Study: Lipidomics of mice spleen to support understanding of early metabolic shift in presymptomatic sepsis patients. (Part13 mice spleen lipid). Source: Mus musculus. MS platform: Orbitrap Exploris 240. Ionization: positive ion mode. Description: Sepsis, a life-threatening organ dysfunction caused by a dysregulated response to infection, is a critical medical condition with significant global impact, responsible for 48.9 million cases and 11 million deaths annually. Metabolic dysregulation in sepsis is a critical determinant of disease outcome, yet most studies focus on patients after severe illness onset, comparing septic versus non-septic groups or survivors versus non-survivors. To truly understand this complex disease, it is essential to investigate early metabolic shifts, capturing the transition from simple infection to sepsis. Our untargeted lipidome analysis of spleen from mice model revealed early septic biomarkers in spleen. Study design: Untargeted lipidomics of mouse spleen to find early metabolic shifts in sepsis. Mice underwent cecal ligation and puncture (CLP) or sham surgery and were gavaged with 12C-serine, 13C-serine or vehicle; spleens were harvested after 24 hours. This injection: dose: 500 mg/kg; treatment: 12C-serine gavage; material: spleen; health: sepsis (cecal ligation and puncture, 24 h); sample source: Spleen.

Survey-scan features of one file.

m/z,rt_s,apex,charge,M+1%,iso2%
716.523,492,1.1e7,1,46,12
880.262,492,7.0e6,1,85,68
910.293,492,3.9e6,-,-,-
784.585,494,3.5e7,-,-,-
746.570,494,6.6e6,1,48,13
766.575,495,1.3e7,1,48,14
776.232,497,2.2e6,1,73,56
748.528,497,3.0e7,1,46,13
742.538,508,5.6e6,1,45,11
796.585,508,3.4e6,1,50,15
718.575,510,3.6e6,1,44,11
774.543,511,5.8e6,1,50,14
768.590,521,2.3e7,1,47,13
772.585,530,3.2e6,1,50,12
794.606,531,4.7e7,1,52,14
724.528,539,5.7e7,1,45,11
810.601,539,2.5e7,1,52,14
746.509,539,2.9e6,1,46,-
731.606,542,1.5e7,1,47,11
744.590,543,1.8e7,1,47,12
834.600,544,2.2e7,1,55,-
758.559,547,3.9e6,-,-,-
754.540,547,3.0e6,1,46,-
750.543,548,2.9e7,1,46,12
772.525,548,8.8e6,-,-,-
1468.132,548,7.6e6,1,93,41
734.569,549,7.2e8,1,45,11
756.551,549,3.4e7,1,45,-
202.078,549,5.0e6,1,12,-
836.614,551,5.6e6,-,-,-
840.575,551,4.1e6,1,54,18
773.529,551,3.8e6,-,-,-
820.621,552,3.9e6,1,55,-
770.605,553,1.3e7,1,50,13
837.618,554,2.8e6,-,-,-
700.528,564,2.9e6,1,50,-
760.585,567,2.8e8,1,47,12
798.541,567,3.4e6,1,44,19
782.567,567,1.5e7,1,47,-
818.279,572,4.4e7,1,74,62
610.184,573,1.1e7,1,58,41
752.559,576,2.3e6,1,52,14
611.609,580,3.0e6,1,45,9
560.501,580,6.6e6,1,37,7
538.519,581,9.8e6,1,38,8
520.509,581,6.6e6,1,36,7
768.554,582,4.1e6,1,48,15
790.560,582,3.2e6,1,51,-
792.554,584,2.6e7,1,49,15
810.600,585,1.4e8,1,50,14
832.582,585,7.3e6,1,50,15
786.601,588,5.1e7,1,50,13
808.583,588,2.5e6,1,52,-
834.220,589,5.5e6,-,-,-
922.218,590,5.2e6,1,80,76
894.187,591,1.9e7,1,83,77
836.616,591,9.2e6,1,55,15
835.221,591,4.4e6,1,85,42
786.601,610,7.7e7,1,49,14
984.237,610,4.0e6,1,92,85
808.583,610,2.7e6,1,48,-
718.538,612,4.1e6,1,47,12
813.620,612,3.4e6,1,28,6
812.616,613,6.2e6,-,-,-
1044.203,616,3.1e6,-,-,-
1045.204,618,3.0e6,1,96,59
774.253,625,1.3e7,1,74,58
863.252,625,3.5e6,-,-,-
862.251,627,4.5e6,-,-,-
817.193,627,3.8e6,1,67,58
718.575,627,3.2e6,-,-,-
834.220,628,4.0e7,1,79,68
864.250,628,3.3e6,1,53,27
1054.351,629,6.1e6,1,101,93
1005.289,629,3.8e6,1,40,-
1040.331,629,3.0e6,1,99,75
790.535,630,3.6e6,1,54,14
768.554,631,8.8e7,1,47,12
1027.321,631,1.1e7,1,80,49
1026.320,631,1.0e7,-,-,-
998.289,631,2.2e8,1,95,89
202.078,631,7.1e6,1,11,-
744.553,631,3.4e6,1,48,17
708.512,632,6.3e7,1,50,13
701.410,632,1.3e7,1,48,17
765.577,632,6.2e6,-,-,-
750.558,632,5.8e6,1,54,20
739.552,632,5.5e6,1,18,-
748.585,633,3.3e6,-,-,-
663.454,633,9.2e7,1,49,11
1398.989,633,2.0e7,1,103,48
686.439,633,7.4e6,1,26,-
1347.882,633,3.7e6,1,90,50
736.543,634,2.0e8,1,52,14
680.480,634,6.9e7,1,47,12
1342.927,634,1.2e7,1,92,43
764.574,634,1.0e7,-,-,-
706.496,635,5.3e6,1,68,-
1370.958,635,5.0e6,1,97,45
722.528,635,2.9e7,1,49,-
685.436,635,1.7e7,-,-,-
794.569,637,5.2e6,1,54,17
796.621,637,3.0e6,1,55,14
984.237,643,2.9e6,1,95,87
720.590,654,1.9e7,1,42,11
834.220,654,2.4e6,1,77,68
744.554,657,9.6e6,1,47,13
812.616,659,5.4e6,1,51,15
752.559,661,8.8e6,1,49,12
776.559,663,5.2e6,1,49,-
746.606,665,2.8e7,1,47,12
834.220,686,9.3e6,1,78,68
796.622,694,2.8e6,1,49,15
736.543,703,6.5e6,1,52,15
663.454,704,2.4e6,1,49,-
752.559,716,1.0e7,1,49,13
838.632,716,2.3e6,1,54,16
759.638,722,2.9e6,1,50,13
984.237,727,2.3e6,1,91,87
763.604,729,5.5e6,1,27,-
762.601,731,1.2e7,-,-,-
684.203,736,7.4e6,1,62,49
811.669,752,1.3e7,1,52,15
892.298,753,2.5e7,1,85,72
788.616,754,1.0e7,1,50,-
908.239,760,2.3e6,1,85,80
796.585,768,4.8e6,1,52,-
984.237,783,5.9e6,1,89,85
610.541,787,7.8e6,1,43,9
615.496,787,6.1e6,1,42,9
631.470,787,3.0e6,1,41,14
774.253,789,1.3e7,1,73,62
667.177,789,4.6e6,1,62,49
757.227,789,3.2e6,-,-,-
758.227,789,2.7e6,1,75,42
824.652,790,2.3e6,1,55,-
1128.370,791,2.9e7,1,111,104
1113.335,791,2.9e6,-,-,-
1095.234,791,2.6e6,1,51,32
203.086,791,2.4e6,-,-,-
1072.308,792,4.4e8,1,100,100
1100.337,792,1.3e7,1,107,94
202.078,792,1.3e7,1,11,-
1114.350,792,7.7e6,1,107,101
1093.237,792,2.4e6,1,87,-
746.569,792,1.1e7,1,41,13
967.211,792,3.2e6,1,88,63
984.236,793,1.4e7,1,96,85
1040.300,793,1.0e7,1,85,100
1012.267,793,2.5e6,1,99,76
848.272,794,2.8e7,1,83,71
636.556,794,1.7e7,1,45,10
641.512,794,1.4e7,1,41,9
657.485,794,5.9e6,1,47,13
799.669,796,2.6e6,1,52,-
536.613,798,9.1e6,1,42,8
808.666,799,3.3e6,1,54,17
830.649,799,2.7e6,1,59,16
908.238,802,2.4e6,1,90,63
1100.267,803,4.7e6,1,104,95
1044.204,803,6.2e6,1,99,95
748.622,804,5.2e6,1,50,12
780.590,805,7.5e6,1,50,14
744.206,805,3.7e6,1,72,54
924.270,806,2.7e6,1,82,66
984.237,810,2.2e7,1,93,87
1040.299,810,8.9e6,1,96,90
1012.267,810,4.4e6,1,92,83
1026.284,810,3.2e6,1,100,89
786.307,810,2.7e6,1,78,58
924.270,813,1.7e7,1,86,77
662.572,813,2.3e6,1,41,9
966.317,815,8.9e7,1,90,82
1022.379,815,3.7e6,1,88,84
982.257,815,6.4e6,1,91,-
806.605,816,2.3e6,1,41,-
813.684,817,2.0e8,1,52,14
835.666,817,2.7e7,1,60,13
780.590,817,4.8e6,1,67,-
851.638,817,4.5e6,1,51,17
1146.326,817,4.2e8,1,111,-
1202.389,817,3.5e7,1,109,-
1174.357,817,2.1e7,1,116,-
202.078,817,1.4e7,1,10,-
1188.368,817,6.6e6,1,112,106
1147.494,817,3.2e6,1,99,-
1148.157,817,3.1e6,-,-,-
203.086,817,2.9e6,-,-,-
824.615,817,2.8e6,1,50,35
1148.191,817,2.2e6,-,-,-
787.669,818,3.5e7,1,55,16
809.651,818,5.2e6,1,62,15
816.647,818,5.0e6,1,51,21
790.632,818,3.9e6,1,41,12
680.480,818,2.6e6,1,46,-
924.270,819,8.2e6,1,92,75
708.512,819,2.3e6,-,-,-
591.496,820,2.0e7,1,37,7
758.222,820,1.8e7,1,66,56
1160.002,820,1.0e7,1,75,31
586.541,820,7.2e6,1,37,8
607.470,820,6.0e6,1,34,14
1134.253,820,5.3e6,1,102,99
551.503,820,4.9e6,1,42,9
1191.311,820,4.3e6,1,103,75
1190.309,820,3.5e6,-,-,-
814.284,820,2.4e6,1,75,61
663.454,820,3.7e6,1,52,-
646.577,820,2.3e6,1,48,9
684.239,821,2.6e6,-,-,-
651.533,821,2.4e6,1,47,12
742.281,822,2.6e6,1,64,43
633.486,822,3.6e6,1,44,14
617.512,823,9.7e6,1,41,9
612.556,823,8.9e6,1,43,10
922.291,824,2.2e7,1,88,-
662.572,824,2.2e7,1,45,12
667.528,824,1.5e7,1,45,9
683.501,824,6.7e6,1,47,17
690.603,824,3.4e6,1,50,11
704.619,824,2.4e6,1,50,12
1353.207,825,3.8e6,1,108,80
1352.206,825,2.8e6,-,-,-
1297.145,825,2.7e6,1,90,72
952.301,826,3.2e6,-,-,-
953.303,826,3.2e6,1,80,53
693.568,826,2.5e6,1,38,10
924.272,826,1.9e7,1,86,72
980.332,826,2.8e6,1,96,81
638.572,827,8.0e6,1,45,-
643.528,827,5.7e6,1,44,-
810.682,831,1.6e7,1,57,16
832.663,831,1.2e7,1,56,15
1176.210,831,8.4e6,1,109,-
1236.176,831,7.9e6,1,116,-
1292.239,831,5.7e6,1,126,-
1232.273,831,5.0e6,1,111,-
815.700,831,4.4e6,1,56,13
1074.287,831,3.9e6,1,101,91
659.502,832,2.9e6,1,42,16
784.666,832,4.7e6,1,51,14
806.648,832,3.8e6,1,50,-
664.588,832,2.4e6,1,43,-
1026.193,833,1.7e7,1,97,94
646.613,834,1.8e7,1,48,11
668.595,834,1.1e7,1,46,11
719.703,834,6.8e6,1,45,11
628.603,834,4.7e6,1,47,14
1220.346,836,2.9e8,1,113,-
1276.408,836,2.7e7,1,119,-
1248.374,836,6.6e6,1,108,-
1074.287,836,5.2e6,1,101,93
1262.384,836,5.2e6,1,123,-
1131.350,836,3.9e6,1,101,56
1130.349,836,3.3e6,-,-,-
738.549,836,2.6e6,-,-,-
1261.373,836,2.3e6,-,-,-
202.078,837,8.0e6,1,12,-
1190.315,837,3.9e6,1,107,-
1134.255,837,3.1e6,1,91,91
801.684,837,7.9e6,1,53,14
736.543,838,1.8e7,1,51,-
1040.336,839,6.8e7,1,98,94
1096.399,839,4.1e6,1,97,94
1236.177,839,3.5e6,1,108,-
1292.240,839,2.9e6,-,-,-
1295.237,839,2.7e6,1,60,-
1329.225,839,2.6e6,-,-,-
818.225,839,2.5e6,1,73,66
1056.277,839,4.1e6,1,106,95
564.644,839,3.7e6,1,36,-
860.326,841,2.7e6,1,77,68
1176.210,842,2.4e7,1,110,-
1232.272,842,7.5e6,1,116,-
1130.349,842,2.7e6,1,106,103
1074.287,843,4.6e6,1,98,95
1116.243,847,1.8e7,1,108,108
1173.306,847,5.3e6,1,93,67
1172.306,847,4.4e6,-,-,-
1327.228,847,2.9e6,1,111,-
996.310,848,1.3e7,1,96,90
798.681,849,2.2e6,1,54,19
1176.210,850,1.4e7,1,113,-
1232.272,850,5.6e6,1,122,-
832.240,851,8.1e6,-,-,-
833.241,851,7.0e6,1,78,41
816.300,851,2.2e6,-,-,-
966.226,852,1.0e7,1,89,78
1294.364,852,2.0e8,1,123,-
202.078,852,5.4e6,1,10,-
1322.396,852,5.3e6,1,121,-
1350.427,853,2.5e7,1,129,-
1336.400,853,5.2e6,1,120,-
815.700,854,1.8e7,1,53,17
619.527,856,2.6e7,1,42,9
614.572,856,2.0e7,1,41,9
1216.065,856,1.4e7,1,81,36
579.535,856,1.0e7,1,40,10
635.501,856,7.9e6,1,40,13
656.619,856,2.3e6,1,33,11
647.459,856,2.1e7,1,46,12
1056.275,858,5.0e6,1,95,95
640.588,858,2.2e6,1,40,-
1114.355,858,4.7e7,1,109,104
1170.417,858,3.8e6,1,105,-
670.611,862,1.8e7,1,46,11
648.629,863,3.0e7,1,46,11
721.718,863,1.1e7,1,52,14
630.619,863,8.2e6,1,47,12
686.585,863,2.7e6,1,55,18
812.697,864,5.7e6,1,52,15
622.614,864,3.6e6,1,46,10
644.596,864,2.4e6,1,44,10
834.679,865,4.0e6,1,52,17
934.345,865,2.4e6,1,85,74
1266.261,866,2.8e6,1,114,-
1056.276,867,3.5e6,1,101,96
1368.384,868,1.3e8,1,133,-
1424.446,868,1.6e7,1,141,-
1070.329,868,7.6e6,1,102,100
1396.411,868,3.6e6,1,132,-
1410.418,868,2.7e6,1,136,-
592.676,873,3.2e6,1,46,10
906.259,873,4.3e6,1,90,75
1188.373,876,3.2e7,1,116,-
1244.436,876,3.4e6,1,115,-
1206.299,877,2.3e6,1,103,94
1442.403,881,7.2e7,1,138,-
1498.464,881,4.4e6,1,115,-
1145.348,885,4.4e6,1,97,68
1144.347,885,3.7e6,-,-,-
647.559,887,1.3e7,1,44,11
642.603,887,9.8e6,1,43,10
1272.128,887,4.4e6,1,82,37
663.533,887,4.4e6,1,40,12
1262.393,891,2.2e7,1,119,-
1318.455,891,2.9e6,1,128,-
980.278,893,2.4e6,1,93,91
650.645,895,3.7e6,1,45,11
672.627,895,2.8e6,1,44,12
699.596,896,1.5e7,1,46,13
721.578,896,9.2e6,1,47,14
758.670,896,2.7e6,1,52,15
772.685,897,1.9e7,1,53,16
1309.217,897,3.3e6,1,104,79
1308.216,897,2.5e6,-,-,-
744.654,897,2.4e6,1,51,14
812.655,899,3.2e6,1,58,19
1336.411,905,1.7e7,1,127,-
1392.473,905,2.4e6,1,128,-
812.655,905,3.3e7,1,58,18
817.610,905,1.2e7,1,60,17
868.718,905,7.7e6,1,72,24
840.686,905,5.4e6,1,65,20
854.703,905,5.3e6,1,59,20
833.584,905,5.0e6,1,61,24
795.629,905,3.2e6,1,65,22
1467.006,913,5.7e6,1,92,43
1410.430,917,9.7e6,1,136,-
1469.022,927,2.9e6,1,90,45
1485.449,928,7.3e6,1,117,96
1484.449,928,4.8e6,-,-,-
915.765,935,3.5e6,2,125,-
894.755,938,3.1e6,1,59,26
880.718,941,4.7e6,1,64,22
936.780,942,2.4e6,1,73,28
952.774,944,4.7e6,2,129,-
952.275,944,2.3e6,-,-,-
849.694,949,2.6e6,1,56,19
844.739,950,5.6e6,1,60,21
900.801,950,2.3e6,1,64,21
875.710,951,4.6e6,1,59,18
891.684,951,3.0e6,1,60,25
872.763,952,2.8e6,1,36,-
989.283,952,2.3e6,2,187,-
896.770,954,2.5e7,1,64,25
870.754,954,1.1e7,1,61,-
901.726,954,8.6e6,1,62,21
952.833,954,8.1e6,1,70,26
917.700,954,5.4e6,1,61,25
926.817,954,4.6e6,1,65,23
938.817,954,4.3e6,1,64,26
924.801,954,2.9e6,1,67,-
700.628,955,8.5e6,1,48,13
756.690,955,7.7e6,1,51,17
705.583,955,5.0e6,1,46,15
742.675,955,2.3e6,1,53,13
920.770,956,3.1e6,1,66,-
946.786,956,2.4e6,1,69,-
896.770,964,5.2e6,1,58,-
927.741,964,2.2e6,1,63,21
922.786,964,5.1e6,1,66,33
876.800,966,4.2e6,1,57,19
825.694,966,3.3e6,1,56,16
820.739,966,9.8e6,1,50,18
867.684,966,4.8e6,1,58,24
846.755,967,3.0e7,1,57,21
902.816,967,1.1e7,1,60,21
851.710,967,9.3e6,1,56,19
888.802,967,4.9e6,1,61,22
